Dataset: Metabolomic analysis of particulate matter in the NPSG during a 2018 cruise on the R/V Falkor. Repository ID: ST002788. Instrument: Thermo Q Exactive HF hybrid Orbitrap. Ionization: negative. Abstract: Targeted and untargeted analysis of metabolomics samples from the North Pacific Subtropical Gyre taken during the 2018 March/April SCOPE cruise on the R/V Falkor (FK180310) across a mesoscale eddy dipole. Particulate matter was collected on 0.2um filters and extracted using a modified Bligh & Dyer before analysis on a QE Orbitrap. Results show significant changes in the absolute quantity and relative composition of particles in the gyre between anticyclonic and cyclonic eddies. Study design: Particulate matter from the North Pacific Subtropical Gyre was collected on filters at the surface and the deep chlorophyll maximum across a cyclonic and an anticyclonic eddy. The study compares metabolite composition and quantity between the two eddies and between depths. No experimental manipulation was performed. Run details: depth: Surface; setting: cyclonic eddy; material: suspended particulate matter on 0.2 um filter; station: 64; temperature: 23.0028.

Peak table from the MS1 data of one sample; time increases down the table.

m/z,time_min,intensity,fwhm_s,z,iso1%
319.140,5.29,8.5e4,17,-,-
61.986,5.29,8.4e4,7,-,-
134.960,5.30,8.2e4,26,-,-
217.072,5.32,1.6e5,27,-,-
60.978,5.32,1.3e5,11,-,-
229.072,5.32,1.1e5,5,-,-
205.159,5.32,9.8e4,29,-,-
60.967,5.33,6.3e5,5,-,-
261.135,5.33,1.8e5,29,-,-
78.918,5.33,1.1e5,28,-,-
60.957,5.35,2.1e5,20,-,-
213.113,5.35,7.4e4,5,-,-
114.019,5.36,2.2e5,17,-,-
66.009,5.36,2.2e5,4,-,-
239.140,5.36,1.4e5,39,-,-
168.004,5.36,1.3e5,27,-,-
299.114,5.36,8.6e4,8,-,-
116.958,5.36,7.6e4,7,-,-
172.957,5.38,1.2e5,16,-,-
137.940,5.38,1.1e5,8,-,-
117.091,5.38,8.2e4,13,-,-
117.055,5.39,1.3e5,64,-,-
93.008,5.39,1.3e5,4,-,-
142.962,5.39,1.2e5,12,-,-
215.165,5.39,9.9e4,9,-,-
125.899,5.39,7.8e4,9,-,-
61.009,5.41,1.8e5,55,-,-
213.073,5.41,8.8e4,18,-,-
169.086,5.41,7.7e4,18,-,-
115.033,5.42,1.3e5,6,-,-
87.008,5.44,4.6e5,55,-,-
127.075,5.45,8.5e4,11,-,-
84.008,5.47,1.4e5,83,-,-
157.086,5.48,1.4e5,11,-,-
227.201,5.48,1.2e5,18,-,-
418.867,5.48,9.8e4,6,-,-
87.008,5.53,4.4e5,22,-,-
61.028,5.53,1.5e5,8,-,-
60.870,5.55,5.7e5,17,-,-
61.003,5.55,2.6e5,8,-,-
278.133,5.55,1.8e5,49,-,-
389.182,5.55,1.0e5,26,-,-
166.050,5.55,9.4e4,15,-,-
255.088,5.55,8.7e4,13,-,-
114.935,5.56,5.7e5,134,-,-
229.144,5.56,1.6e5,45,-,-
331.140,5.56,1.4e5,75,-,-
229.072,5.56,9.1e4,12,-,-
199.061,5.56,7.0e4,10,-,-
114.019,5.58,1.6e5,25,-,-
345.156,5.58,1.4e5,48,-,-
123.044,5.58,1.3e5,16,-,-
125.035,5.58,1.2e5,19,-,-
121.040,5.59,9.3e4,5,-,-
61.027,5.61,2.9e5,21,-,-
311.169,5.61,1.6e5,25,-,-
199.097,5.61,1.5e5,29,-,-
227.092,5.61,1.4e5,65,-,-
261.135,5.61,1.4e5,41,-,-
80.916,5.61,1.1e5,27,-,-
400.868,5.61,1.1e5,16,-,-
65.013,5.62,3.5e5,9,-,-
136.051,5.62,3.3e5,6,-,-
92.024,5.62,3.1e5,12,-,-
60.974,5.62,1.9e5,30,-,-
124.051,5.62,1.8e5,10,-,-
162.066,5.62,1.5e5,8,-,-
333.156,5.64,3.9e5,78,-,-
60.957,5.64,2.5e5,8,-,-
391.198,5.64,2.3e5,69,-,-
119.034,5.64,1.4e5,50,-,-
301.166,5.64,1.4e5,63,-,-
100.039,5.64,1.1e5,21,-,-
131.083,5.65,1.8e5,20,-,-
231.124,5.65,1.3e5,59,-,-
290.133,5.65,1.3e5,43,-,-
185.045,5.65,7.8e4,7,-,-
283.119,5.67,1.3e5,22,-,-
318.165,5.67,1.1e5,9,-,-
359.171,5.67,1.0e5,11,-,-
205.108,5.68,1.3e5,70,-,-
200.173,5.68,1.1e5,35,-,-
287.187,5.68,1.0e5,6,-,-
61.005,5.70,1.7e5,24,-,-
165.019,5.70,9.9e4,15,-,-
313.129,5.70,8.4e4,7,-,-
127.075,5.70,7.8e4,5,-,-
61.001,5.71,5.0e5,4,-,-
235.119,5.71,3.6e5,73,-,-
347.172,5.71,2.6e5,65,-,-
361.187,5.71,9.5e4,10,-,-
153.091,5.71,8.8e4,16,-,-
177.076,5.73,5.5e5,60,-,-
291.145,5.73,3.4e5,77,-,-
61.004,5.73,1.5e5,11,-,-
449.240,5.73,1.3e5,6,-,-
189.113,5.73,1.2e5,44,-,-
193.066,5.73,8.5e4,8,-,-
102.055,5.73,7.8e4,25,-,-
60.869,5.74,5.9e5,4,-,-
